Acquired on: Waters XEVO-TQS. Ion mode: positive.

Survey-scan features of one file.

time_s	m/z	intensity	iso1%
462	760.875	2.6e7	-
466	535.949	2.6e7	-
467	612.377	3.1e7	-
470	834.290	2.9e7	-
470	326.433	2.7e7	-
470	686.819	2.7e7	-
471	686.883	2.7e7	-
471	760.683	2.6e7	-
471	760.747	2.4e7	-
472	612.441	2.8e7	-
475	240.010	3.0e7	-
478	609.369	2.5e7	-
480	760.619	2.6e7	-
481	760.811	2.4e7	-
484	734.120	2.8e7	-
487	834.354	2.6e7	-
489	609.369	2.8e7	-
489	535.821	2.6e7	-
490	327.330	2.6e7	-
494	331.555	2.9e7	-
494	239.946	2.6e7	-
496	686.691	2.8e7	-
496	734.184	2.5e7	-
496	536.077	2.4e7	-
499	730.152	3.6e7	-
499	760.555	2.8e7	-
499	760.747	2.7e7	-
505	459.775	2.5e7	-
505	834.418	2.5e7	-
506	760.683	2.8e7	-
512	240.394	2.6e7	-
515	536.013	2.5e7	-
516	760.939	2.5e7	-
518	760.619	2.7e7	-
520	686.883	2.7e7	-
520	760.683	2.6e7	-
521	609.369	2.9e7	-
526	326.433	2.9e7	-
526	515.850	2.8e7	-
526	535.885	2.5e7	-
527	535.949	2.6e7	-
527	327.330	2.6e7	-
528	834.418	2.5e7	-
531	240.266	2.7e7	-
532	331.555	2.8e7	-
534	612.441	2.4e7	-
536	459.775	2.8e7	-
542	686.691	2.5e7	-
542	760.683	2.5e7	-
544	513.737	2.9e7	-
545	609.369	2.9e7	-
548	834.290	2.9e7	-
551	240.010	3.0e7	-
553	240.202	2.6e7	-
553	686.883	2.6e7	-
553	536.013	2.5e7	-
553	536.141	2.4e7	-
554	515.850	2.9e7	-
555	536.077	2.5e7	-
556	730.152	3.1e7	-
560	686.819	2.8e7	-
560	327.330	2.5e7	-
563	513.737	2.9e7	-
563	536.013	2.5e7	-
564	459.775	2.6e7	-
566	686.947	2.6e7	-
567	240.330	3.0e7	-
567	535.757	2.4e7	-
570	834.354	2.5e7	-
572	757.355	2.8e7	-
572	760.811	2.6e7	-
575	240.394	2.9e7	-
575	535.821	2.5e7	-
580	686.627	2.8e7	-
580	331.555	2.6e7	-
583	734.184	2.8e7	-
584	730.152	3.7e7	-
584	760.939	2.6e7	-
590	687.011	2.6e7	-
593	712.486	2.7e7	-
